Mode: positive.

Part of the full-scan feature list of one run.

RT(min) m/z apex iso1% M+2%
0.94 383.085 8.3e2 15 -
0.94 723.199 6.2e2 25 14
0.94 365.110 5.0e2 16 -
0.94 475.183 2.7e2 - -
0.94 133.064 2.2e2 - -
0.94 476.174 2.2e2 - -
0.94 1065.310 2.2e2 - -
0.94 707.220 1.2e2 - -
0.94 738.154 1.0e2 - -
0.94 134.051 9.7e1 - -
0.94 783.208 8.1e1 - -
0.95 460.211 5.4e2 - -
0.95 381.557 8.7e1 - -
0.95 1139.252 8.2e1 - -
0.95 643.169 7.7e1 - -
0.96 118.088 3.4e2 - -
0.96 1201.245 1.0e2 - -
0.96 242.991 8.7e2 - -
0.96 623.066 3.6e2 - -
0.96 585.113 2.4e2 - -
0.97 277.038 2.2e2 11 -
0.97 280.952 1.8e2 - -
0.97 859.124 1.3e2 39 -
0.97 244.994 1.0e2 - -
0.97 227.023 6.9e1 - -
0.98 517.010 1.7e2 - -
0.99 384.091 8.1e1 - -
1.02 175.125 7.8e1 - -
1.02 455.018 6.9e1 - -
1.05 723.193 9.0e1 - -
1.07 490.181 8.2e1 - -
1.13 242.995 6.9e1 - -
1.23 543.132 9.5e1 - -
1.23 276.125 9.4e1 - -
1.31 514.129 8.9e1 - -
1.33 484.122 2.4e2 - -
1.33 118.089 2.2e2 - -
1.33 146.095 9.6e1 - -
1.33 152.059 8.7e1 - -
1.34 348.075 5.4e2 15 -
1.34 277.037 1.6e2 - -
1.42 150.062 1.7e2 - -
1.43 133.036 9.5e1 - -
1.50 461.981 6.8e1 - -
1.51 169.016 3.1e2 - -
1.51 242.994 3.0e2 - -
1.51 462.986 1.0e2 - -
1.51 113.028 1.1e2 - -
1.51 143.038 9.5e1 - -
1.51 449.982 9.2e1 - -
1.51 125.026 8.4e1 - -
1.51 141.020 6.8e1 - -
1.51 405.987 6.7e1 - -
1.55 437.982 1.7e2 - -
1.55 393.991 1.3e2 - -
1.56 129.022 1.3e2 - -
1.56 139.007 1.3e2 14 -
1.56 438.989 1.0e2 - -
1.60 155.036 7.7e1 - -
1.70 337.095 1.8e2 30 -
1.70 673.184 8.6e1 - -
1.78 141.963 7.8e1 - -
1.80 322.086 7.1e2 23 -
1.80 643.173 6.8e2 29 -
1.80 322.592 2.6e2 - -
1.80 514.130 1.5e2 - -
1.80 130.053 1.4e2 - -
1.80 330.064 9.9e1 - -
1.80 696.089 9.2e1 38 -
1.82 332.140 9.5e1 - -
1.84 113.038 1.7e2 - -
1.84 416.021 7.0e1 - -
1.86 147.048 8.2e1 - -
1.87 183.090 1.1e2 - -
1.87 147.051 9.5e1 - -
1.88 182.081 6.7e2 - -
1.88 613.163 5.8e2 - -
1.88 307.083 4.8e2 31 -
1.88 165.056 4.5e2 - -
1.88 136.078 2.6e2 - -
1.88 484.127 1.4e2 - -
1.88 308.088 1.4e2 - -
1.88 123.048 9.4e1 - -
1.88 615.166 8.7e1 - -
1.88 524.204 6.7e1 - -
1.89 101.026 1.2e2 - -
1.89 346.059 9.1e1 - -
1.89 408.003 8.2e1 - -
1.95 348.077 3.6e2 17 -
1.95 132.101 4.9e2 - -
1.98 269.115 6.4e2 14 -
1.98 136.062 6.3e2 10 -
1.98 268.504 1.5e2 - -
1.98 268.575 9.1e1 - -
2.04 132.095 7.0e2 - -
2.04 133.110 1.1e2 - -
2.04 152.060 7.1e1 - -
2.11 334.165 2.4e2 - -
2.16 229.161 8.4e1 - -
2.20 568.143 6.8e1 - -
2.22 141.963 9.4e1 - -
2.27 351.111 8.3e1 - -
2.27 203.142 7.3e1 - -
2.27 160.080 7.3e1 - -
2.28 113.968 6.7e1 - -
2.36 374.112 5.7e2 - -
2.42 321.101 9.4e1 - -
2.55 121.088 1.8e2 - -
2.55 131.053 1.1e2 - -
2.55 103.056 7.6e1 6 -
2.55 149.064 7.4e1 - -
2.55 167.093 2.6e2 - -
2.60 368.106 8.4e1 - -
2.64 384.116 2.2e2 - -
2.64 370.003 7.9e1 - -
2.66 203.144 9.3e1 - -
2.67 281.154 2.2e2 - -
2.69 441.155 1.3e2 - -
2.70 441.149 1.5e2 - -
2.73 219.138 2.2e2 - -
2.82 141.963 1.1e2 - -
2.86 203.144 1.3e2 - -
2.90 235.147 3.6e2 - -
2.90 236.154 7.3e1 - -
2.93 350.070 1.1e2 - -
2.95 878.235 1.0e2 - -
2.96 466.090 7.8e1 - -
2.98 113.968 6.9e1 14 16
2.99 436.089 7.2e1 - -
3.03 261.136 7.1e1 - -
3.04 298.103 1.5e2 - -
3.10 235.147 6.0e2 - -
3.10 236.147 9.4e1 - -
3.16 466.102 8.8e1 - -
3.20 205.098 7.2e2 - -
3.20 189.076 2.8e2 - -
3.20 413.146 1.7e2 - -
3.20 206.106 1.4e2 - -
3.20 629.262 1.0e2 - -
3.20 146.064 9.5e1 - -
3.21 593.203 4.7e2 30 -
3.21 321.160 8.9e1 - -
3.21 353.092 1.3e2 - -
3.22 307.174 2.2e2 - -
3.22 483.051 1.3e2 - -
3.26 177.057 2.7e2 - -
3.31 359.233 8.2e1 - -
3.33 283.182 1.5e2 - -
3.36 177.052 9.2e2 - -
3.36 827.095 1.8e2 - -
3.36 386.089 1.4e2 - -
3.36 387.099 1.1e2 - -
3.36 369.091 9.4e1 - -
3.36 425.057 7.3e1 - -
3.37 178.061 1.5e2 - -
3.37 386.093 1.1e2 - -
3.37 195.070 8.4e1 - -
3.37 409.080 8.1e1 23 -
3.37 464.180 7.4e1 - -
3.43 444.212 8.1e1 - -
3.46 303.152 7.8e1 - -
3.48 297.065 6.7e1 - -
3.49 611.171 1.2e2 - -
3.52 391.199 7.9e1 - -
3.54 177.056 5.5e2 - -
3.54 826.094 1.1e2 74 22
3.54 457.116 9.4e1 27 -
3.54 440.014 9.1e1 - -
3.54 178.063 8.8e1 - -
3.54 441.021 7.1e1 - -
3.55 386.089 1.2e2 - -
3.55 765.161 9.1e1 - -
3.56 639.192 1.2e2 - -
3.60 582.156 1.9e3 25 6
3.60 1161.294 2.6e2 - -
3.60 580.149 1.2e2 - -
3.60 563.142 1.1e2 - -
3.60 613.144 9.0e1 - -
3.60 327.207 8.2e1 - -
3.60 608.109 7.8e1 - -
3.65 325.114 1.2e2 - -
3.67 444.217 7.8e1 - -
3.69 612.170 1.9e2 - -
3.70 655.191 3.8e2 35 -
3.70 492.119 1.3e2 - -
3.70 493.141 1.3e2 - -
3.71 581.153 1.5e3 29 -
3.74 141.961 9.4e1 - -
3.75 113.968 6.7e1 - -
3.77 595.168 3.1e2 29 -
3.78 597.154 7.1e1 - -
3.80 581.122 7.1e3 - -
3.80 582.157 3.9e3 22 5
3.80 1161.294 4.3e2 57 24
3.80 1741.440 3.9e2 74 44
3.80 563.145 2.5e2 26 -
3.80 579.138 1.7e2 - -
3.80 613.144 1.7e2 - -
3.80 1214.210 1.3e2 102 60
3.80 581.722 8.7e1 - -
3.80 1795.353 7.9e1 60 28
3.81 580.144 2.3e2 - -
3.81 680.070 8.1e1 - -
3.83 607.610 7.4e1 - -
3.84 608.113 1.1e2 - -
3.87 1145.300 2.1e2 - -
3.87 655.193 1.6e2 - -
3.87 245.192 1.6e2 - -
3.88 566.161 2.7e3 25 5
3.88 547.151 2.4e2 32 -
3.88 1129.312 1.6e2 - -
3.89 233.090 1.1e2 - -
3.91 458.229 1.1e2 - -
3.92 442.134 9.5e1 - -
3.92 612.168 2.5e3 26 -
3.92 209.158 2.6e2 - -
3.92 449.113 2.0e2 - -
3.92 664.077 1.4e2 - -
3.92 1221.317 1.0e2 - -
3.92 1274.229 8.0e1 108 -
3.93 610.158 1.5e2 - -
3.93 665.081 1.3e2 30 39
3.93 643.156 1.1e2 - -
3.93 609.149 7.0e1 - -
3.97 757.221 1.4e2 32 -
3.97 727.213 9.8e1 - -
3.98 565.155 2.5e3 - -
3.99 291.179 9.8e1 - -
4.00 595.170 7.0e2 32 -
4.03 652.814 1.0e2 - -
4.06 566.159 4.7e3 23 4
4.06 1129.303 5.4e2 51 24
4.06 547.147 5.1e2 28 -
4.06 565.725 2.5e2 - -
4.06 565.838 1.9e2 - -
4.06 592.119 8.4e1 57 -
4.07 1693.459 5.6e2 98 44
4.07 1182.216 1.7e2 108 47
4.07 245.189 1.3e2 - -
4.07 1746.370 7.4e1 118 -
4.08 565.116 6.9e3 - -
4.08 548.151 1.5e2 - -
4.08 664.078 7.7e1 - -
4.08 665.079 8.0e1 25 -
4.09 611.172 7.2e1 - -
4.10 1577.407 1.0e2 83 -
4.11 1066.170 8.6e1 - -
4.12 450.111 1.6e3 25 5
4.12 448.105 2.5e2 - -
4.12 1067.187 7.5e1 - -
4.13 431.101 2.3e2 - -
4.14 492.117 2.6e2 24 -
4.15 568.172 1.5e2 - -
4.15 1693.444 1.3e2 - -
4.15 618.079 7.3e1 - -
4.16 565.131 6.3e3 - -
4.16 547.147 3.5e2 29 10
4.17 318.186 2.7e2 - -
4.17 322.185 7.0e1 - -
4.18 625.182 2.1e2 32 -
4.20 159.105 7.8e1 - -
4.23 463.116 3.2e3 - -
4.24 464.128 1.0e3 25 -
4.24 445.117 3.9e2 - -
4.24 462.118 1.5e2 - -
4.25 236.185 5.3e2 - -
4.26 235.557 8.9e1 - -
4.26 339.082 7.2e1 - -
4.27 649.089 1.5e2 - -
4.27 237.197 7.6e1 - -
4.28 596.172 5.1e3 22 5
4.28 433.116 6.8e2 25 -
4.28 595.752 2.2e2 - -
4.28 1783.478 1.4e2 - -
4.28 1189.327 1.1e2 - -
4.28 533.168 9.0e1 - -
4.29 595.865 1.5e2 - -
4.29 1838.412 6.7e1 - -
4.30 1242.240 1.9e2 110 62
4.30 479.125 1.1e2 - -
4.30 317.068 1.0e2 - -
4.30 648.086 2.1e2 - -
4.30 617.148 6.9e1 - -
4.31 287.063 9.4e1 - -
4.34 480.226 5.8e2 25 -
4.35 579.174 4.9e2 33 11
4.36 239.132 1.9e2 - -
4.36 741.204 1.1e2 - -
4.37 426.030 7.2e1 - -
4.38 197.085 2.2e2 - -
4.38 798.132 1.7e2 76 -
4.38 105.036 1.5e2 - -
4.38 327.166 9.7e1 - -
4.38 411.073 7.5e1 - -
4.39 757.199 2.8e3 37 11
4.39 179.073 3.4e2 15 -
4.39 492.116 1.7e2 - -
4.40 655.194 2.0e2 34 -
4.40 771.219 1.2e2 - -
4.41 626.184 3.7e3 23 5
4.41 787.209 2.6e3 40 12
4.41 463.126 2.6e2 20 -
4.41 1302.262 1.2e2 97 -
4.42 679.096 1.6e2 35 -
4.42 681.113 6.9e1 - -
4.43 678.097 2.0e2 - -
4.43 482.245 1.9e2 - -
4.44 579.183 8.0e1 - -
4.45 535.145 1.5e3 30 -
4.47 480.227 3.7e2 30 -
4.49 736.752 1.1e2 - -
4.49 737.417 9.0e1 - -
4.51 482.239 1.3e2 40 -
4.51 801.223 8.5e1 50 25
4.51 577.161 7.3e1 - -
4.53 332.204 3.5e2 25 -
4.53 579.170 1.7e2 - -
4.54 596.170 1.0e2 - -
4.55 279.174 9.0e1 - -
4.56 434.122 8.4e2 22 -
4.57 609.188 3.2e2 31 -
4.58 346.216 3.7e2 - -
4.58 579.176 1.9e2 35 -
4.62 141.962 1.0e2 - -
4.63 163.137 7.4e1 - -
4.63 233.083 8.5e1 - -
4.64 311.135 1.8e2 - -
4.65 503.196 6.9e2 28 6
4.65 323.133 1.3e2 - -
4.65 538.230 9.1e1 - -
4.66 757.201 1.7e2 49 -
4.66 741.189 1.4e2 - -
4.66 346.218 9.1e1 - -
4.66 520.201 8.7e1 - -
4.67 147.048 8.8e1 - -
4.67 787.209 8.2e1 41 -
4.69 546.052 6.7e1 - -
4.69 429.119 9.8e2 26 -
4.69 946.163 1.6e2 86 -
4.69 1392.282 1.0e2 112 -
4.69 327.094 9.2e1 - -
4.71 463.120 2.9e3 28 -
4.71 962.163 7.3e1 85 -
4.73 449.117 5.3e2 26 -
4.73 445.121 8.1e1 - -
4.74 669.171 4.3e2 33 -
4.75 271.066 2.4e2 - -
4.75 433.120 1.2e2 - -
4.76 479.123 1.2e2 - -
4.76 655.184 8.4e1 55 -
4.76 158.966 6.7e1 - -
4.78 577.157 1.2e2 37 -
4.78 177.059 7.7e1 - -
4.79 113.967 7.2e1 - -
4.84 801.227 3.4e3 38 11
4.84 975.253 8.5e1 - -
4.85 477.130 3.9e3 - -
4.85 478.141 1.4e3 25 -
4.85 459.131 4.5e2 26 -
4.85 741.203 2.5e3 39 10
4.85 970.272 2.8e2 40 -
4.85 1293.358 2.6e2 78 -
4.85 1233.331 2.2e2 57 -
4.85 985.267 1.3e2 57 -
4.86 493.116 4.8e3 - -
4.86 331.066 3.4e3 - -
4.86 494.133 1.9e3 - -
4.86 495.146 4.4e2 - -
4.86 333.097 2.5e2 - -
4.86 985.256 1.5e2 51 -
4.86 330.078 8.1e1 - -
4.86 331.604 7.7e1 - -
4.87 332.086 1.2e3 - -
4.88 1263.344 6.6e2 57 -
4.89 771.204 8.9e3 - -
4.89 772.217 3.0e3 28 7
4.90 825.130 7.9e1 - -
4.90 824.140 7.3e1 - -
4.91 655.191 2.5e2 36 -
4.92 301.073 8.1e2 - -
4.92 463.126 6.4e2 24 -
4.92 360.232 4.4e2 - -
4.92 347.077 6.7e1 26 -
4.94 789.151 8.7e1 - -
4.95 515.153 1.8e3 31 -
4.95 677.209 3.5e2 34 -
4.96 579.174 1.3e2 - -
4.96 514.155 7.2e1 - -
4.96 495.141 7.7e1 - -
4.98 182.192 1.1e2 - -
4.99 671.194 1.5e2 35 -
5.00 595.169 9.9e1 - -
5.03 639.192 1.2e3 33 10
5.04 360.235 2.0e2 - -
5.04 569.817 7.9e1 - -
5.06 609.184 7.4e2 32 9
5.08 347.080 3.9e2 21 -
5.08 509.131 3.5e2 - -
5.09 577.156 8.2e2 32 9
5.09 653.170 1.3e2 - -
